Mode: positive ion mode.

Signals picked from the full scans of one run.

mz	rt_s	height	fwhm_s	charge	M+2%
135.941	4	8.1e0	3	-	-
275.898	4	5.1e0	3	-	-
258.881	5	9.1e0	3	-	-
111.024	5	6.1e0	5	-	-
146.935	5	5.1e0	7	-	-
115.957	6	4.1e0	3	-	-
106.998	6	4.1e0	4	-	-
145.935	6	2.5e1	6	-	-
107.955	7	9.1e0	5	-	-
117.935	9	2.0e1	7	-	-
186.955	10	2.8e1	7	-	-
156.969	10	1.1e1	4	-	-
159.966	11	1.0e1	7	-	-
100.508	13	6.1e0	5	-	-
114.078	14	5.1e0	3	-	-
106.990	14	3.0e0	5	-	-
101.965	14	3.0e0	4	-	-
186.964	15	3.1e1	6	-	-
114.969	15	1.2e1	8	-	-
142.960	15	1.1e1	7	-	-
135.947	15	1.0e1	9	-	-
100.932	15	7.1e0	4	-	-
145.934	16	2.4e1	5	-	-
115.967	16	4.1e0	3	-	-
107.949	17	6.1e0	3	-	-
139.967	17	1.1e1	5	-	-
114.975	18	9.6e0	3	-	-
140.997	18	6.1e0	7	-	-
101.967	18	3.0e0	3	-	-
171.146	19	3.9e0	7	-	-
158.000	19	1.2e1	4	-	-
139.020	19	8.0e0	4	-	-
128.953	20	4.0e1	19	-	-
163.099	20	5.3e0	5	-	-
114.073	20	5.1e0	3	-	-
111.025	20	5.1e0	6	-	-
107.951	21	6.1e0	3	-	-
223.064	21	4.1e0	4	-	-
262.854	21	4.1e0	3	-	-
143.964	22	1.8e1	2	-	-
135.945	22	1.3e1	4	-	-
149.950	22	4.1e0	3	-	-
154.972	23	6.8e0	4	-	-
135.948	24	1.1e1	5	-	-
128.957	25	3.0e1	3	-	-
118.939	25	7.1e0	10	-	-
117.938	26	1.8e1	11	-	-
114.972	26	1.3e1	7	-	-
139.964	26	1.2e1	8	-	-
130.010	26	5.1e0	4	-	-
158.002	26	1.0e1	3	-	-
107.955	27	6.2e0	3	-	-
143.964	29	2.2e1	5	-	-
139.975	29	1.7e1	6	-	-
145.936	30	2.5e1	8	-	-
241.889	30	5.1e0	4	-	-
182.962	30	7.1e0	4	-	-
106.990	31	3.0e0	6	-	-
107.001	32	3.8e0	7	-	-
186.956	32	3.1e1	6	-	-
116.980	34	4.1e0	4	-	-
118.943	34	1.0e1	7	-	-
140.997	36	7.0e0	4	-	-
143.961	36	2.3e1	7	-	-
117.937	37	1.7e1	4	-	-
112.959	37	1.1e1	4	-	-
160.970	37	3.0e0	6	-	-
128.954	38	3.5e1	6	-	-
159.966	38	1.3e1	6	-	-
156.962	38	5.1e0	5	-	-
100.933	38	3.0e0	2	-	-
179.071	39	6.1e0	4	-	-
144.956	39	4.1e0	4	-	-
186.958	39	2.7e1	4	-	-
146.168	41	2.7e1	2	-	-
272.948	42	2.3e1	4	-	-
110.539	42	9.2e0	3	-	-
644.853	42	4.3e1	2	-	-
133.000	42	2.6e1	4	-	-
115.991	42	2.3e1	3	-	-
588.824	42	2.0e1	3	-	-
105.003	42	2.0e1	4	-	-
156.019	42	2.0e1	3	-	-
783.808	42	1.5e1	4	-	-
411.924	43	4.4e1	4	-	-
285.897	43	4.4e1	4	-	-
701.790	43	4.3e1	2	-	-
242.001	43	3.6e1	3	-	-
450.901	43	3.4e1	3	-	-
123.045	43	3.0e1	4	-	-
130.021	43	2.5e1	6	-	-
267.930	43	2.3e1	3	-	-
117.948	43	3.0e1	4	-	-
498.912	43	2.8e1	3	-	-
105.007	43	1.8e1	4	-	-
476.795	43	1.0e1	3	-	-
102.021	43	8.1e0	3	-	-
263.939	44	4.3e1	3	-	-
151.953	44	2.6e1	4	-	-
1086.460	47	4.4e1	2	-	-
1542.276	47	4.3e1	2	-	-
1137.444	47	4.3e1	2	-	-
247.059	52	3.1e1	4	-	-
202.953	52	2.4e1	4	-	-
112.999	53	9.1e0	3	-	-
204.086	56	2.8e1	3	-	-
109.030	57	4.3e1	2	-	-
1080.269	57	4.2e1	3	-	-
112.053	57	3.2e1	2	-	-
146.094	57	2.9e1	2	-	-
134.049	58	4.2e1	4	-	-
673.183	58	4.1e1	3	-	-
797.129	58	3.0e1	3	-	-
775.137	58	2.8e1	4	-	-
363.005	58	1.9e1	4	-	-
874.075	59	2.4e1	3	-	-
427.105	59	1.2e1	4	-	-
306.007	60	2.0e1	7	-	-
393.983	61	1.6e1	3	-	-
335.077	61	2.1e1	2	-	-
126.975	61	5.1e0	5	-	-
321.958	62	1.9e1	5	-	-
126.971	62	8.5e0	4	-	-
184.069	63	9.0e0	3	-	-
138.056	63	3.2e1	5	-	-
230.996	63	2.0e1	4	-	-
127.042	64	1.6e1	9	-	-
144.979	64	6.1e0	3	-	-
265.016	64	2.0e1	8	-	-
128.953	64	1.4e1	7	-	-
264.024	65	1.8e1	5	-	-
174.900	65	5.1e0	4	-	-
114.973	65	4.8e0	5	-	-
157.016	65	2.0e1	5	-	-
305.024	65	4.1e0	6	-	-
334.973	66	1.7e1	4	-	-
161.041	66	8.1e0	3	-	-
384.917	66	4.1e0	4	-	-
396.041	66	2.3e1	4	-	-
159.942	67	6.4e0	4	-	-
143.956	67	1.0e1	7	-	-
245.963	67	6.1e0	5	-	-
363.004	69	2.7e1	6	-	-
247.954	69	5.1e0	4	-	-
382.086	70	2.6e1	4	-	-
115.040	70	1.7e1	12	-	-
133.057	70	7.1e0	4	-	-
113.966	71	2.7e1	22	-	-
396.036	71	1.7e1	3	-	-
224.068	73	5.1e0	2	-	-
145.054	73	8.1e0	6	-	-
154.968	73	4.1e0	4	-	-
143.959	74	1.3e1	2	-	-
148.060	75	2.2e1	5	-	-
396.046	75	1.7e1	3	-	-
152.061	76	2.6e1	5	-	-
143.033	76	1.1e1	4	-	-
158.960	76	3.1e1	4	-	-
383.084	76	1.2e1	6	-	-
219.102	76	5.4e0	3	-	-
118.938	76	5.1e0	5	-	-
169.994	77	1.6e1	6	-	-
460.212	77	2.2e1	4	-	-
189.038	78	2.3e1	3	-	-
115.041	78	1.5e1	7	-	-
157.014	79	1.5e1	7	-	-
162.105	79	8.0e0	3	-	-
117.935	79	6.1e0	4	-	-
124.040	80	2.9e1	4	-	-
130.969	80	2.7e1	22	-	-
125.028	80	1.3e1	6	-	-
404.973	80	6.1e0	5	-	-
148.057	81	1.7e1	4	-	-
231.004	81	7.1e0	5	-	-
202.950	81	7.1e0	6	-	-
147.071	81	7.1e0	4	-	-
301.991	82	1.0e1	5	-	-
141.015	82	1.2e1	6	-	-
277.042	83	2.9e1	3	-	-
128.953	83	2.5e1	11	-	-
283.950	83	1.4e1	4	-	-
187.020	83	7.1e0	5	-	-
261.061	83	2.1e1	8	-	-
322.092	84	2.1e1	6	-	-
191.019	84	2.0e1	6	-	-
175.025	84	1.7e1	3	-	-
104.055	85	3.9e1	3	-	-
101.020	85	5.1e0	4	-	-
224.074	85	3.0e0	4	-	-
118.948	87	5.1e0	4	-	-
303.988	88	1.0e1	4	-	-
413.105	88	9.1e0	5	-	-
148.059	88	1.6e1	3	-	-
123.010	88	1.3e1	3	-	-
228.052	89	2.6e1	2	-	-
202.959	89	9.9e0	4	-	-
323.089	89	1.2e1	5	-	-
514.123	89	4.9e0	4	-	-
406.154	90	3.9e1	3	-	-
175.024	90	3.8e1	4	-	-
